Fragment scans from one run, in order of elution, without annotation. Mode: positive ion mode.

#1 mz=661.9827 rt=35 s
strong (>30%): 622.0290
medium (5-30%): 125.9855 623.0325 644.0112 659.9844
weak (<5%): 132.0027 140.0678 141.9580 150.0140 159.9689 194.1165 200.2359 229.0848 645.0147

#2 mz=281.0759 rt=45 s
strong (>30%): 125.9858 132.0029 140.0668 141.9587 143.9967 150.0127 159.9689 200.2359
medium (5-30%): 84.9593 186.9565 194.1170 226.9514 229.0868 251.0675

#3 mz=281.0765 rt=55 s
strong (>30%): 84.9590 125.9855 132.0025 141.9582 143.9960 150.0129 159.9686 194.1170 200.2359 229.0840
medium (5-30%): 113.9628 140.0685 173.0786 186.9535

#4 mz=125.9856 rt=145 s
strong (>30%): 125.9858
medium (5-30%): 84.9585 104.0098 113.9632 118.0863 122.0180 124.0129

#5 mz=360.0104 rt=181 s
strong (>30%): 125.9859 132.0030 141.9580 147.0300 150.0134 159.9688 185.1128 194.1170 200.2368 229.0861 241.0677 360.0104
medium (5-30%): 140.0665 351.0045

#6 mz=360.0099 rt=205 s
strong (>30%): 125.9856 132.0032 141.9584 143.9958 147.0309 150.0140 194.1169 200.2380 351.0042 360.0099
medium (5-30%): 84.9586 158.9628 159.9691 241.0673

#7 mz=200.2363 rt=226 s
strong (>30%): 118.0855 125.9853 132.0024 140.0683 141.9586 143.9963 147.0291 150.0137 194.1166 200.2365
medium (5-30%): 84.9594 122.0188 145.0333 173.0777

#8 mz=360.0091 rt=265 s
strong (>30%): 125.9855 132.0030 141.9577 143.9963 147.0302 150.0137 194.1174 200.2369 246.2417 351.0046 360.0096
medium (5-30%): 84.9607 145.0352 229.0843

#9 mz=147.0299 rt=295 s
strong (>30%): 125.9856 132.0033 143.9961 147.0308
medium (5-30%): 84.9594 90.9765 118.0849 122.0189 124.0140 128.9537 140.0668 140.9492 141.9590 145.0342

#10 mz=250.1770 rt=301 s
strong (>30%): 200.2368
medium (5-30%): 118.0864 125.9852 132.0035 141.9584 143.9966 147.0294 150.0134 158.1529 159.9686 194.1164 201.2401 228.2667 229.0850

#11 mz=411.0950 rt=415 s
strong (>30%): 194.1167 200.2372
medium (5-30%): 118.0862 125.9858 128.9509 141.9577 143.9951 158.9640 216.9229 226.9509 283.2643 297.2379 301.1412 360.0108

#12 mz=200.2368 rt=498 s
strong (>30%): 200.2362
medium (5-30%): 115.9635 116.9709 118.0850 124.0865 128.9533 158.1532 158.9637 162.9072 171.0973 182.9603 184.8887 185.1143 194.1158

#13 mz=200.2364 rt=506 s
strong (>30%): 200.2365
medium (5-30%): 80.9474 82.9452 115.9635 116.9718 118.0858 124.0872 128.9537 158.1536 162.9073 166.1037 184.8882 185.1171 194.1173

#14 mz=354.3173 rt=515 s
strong (>30%): 162.9063 200.2370 354.3186
medium (5-30%): 124.0868 158.1536 182.9597 184.8886 194.1176 201.2408 226.9501 242.8472 284.8144 298.3123 332.0946

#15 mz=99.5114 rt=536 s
strong (>30%): 80.9471 99.5113

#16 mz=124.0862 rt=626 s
strong (>30%): 80.9473 90.9761 121.9649 124.0862
medium (5-30%): 82.9446

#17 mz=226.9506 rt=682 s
strong (>30%): 90.9761 158.9632 200.2365 216.9219 226.9507
medium (5-30%): 80.9477 121.9658 124.0863 144.9814 146.9795 185.1142 201.2408 206.8919 218.9190

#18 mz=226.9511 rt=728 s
strong (>30%): 121.9658 124.0860 144.9810 158.9629 182.9609 200.2364 226.9506
medium (5-30%): 90.9769 131.9613 146.9796 165.1121 194.1169 200.9715 201.2395

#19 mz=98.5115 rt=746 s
strong (>30%): 72.9373 84.9595 87.0036

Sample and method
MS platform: maXis
Sample: method: C18 RP-UHPLC, Bruker maXis Impact; run type: blank
Study: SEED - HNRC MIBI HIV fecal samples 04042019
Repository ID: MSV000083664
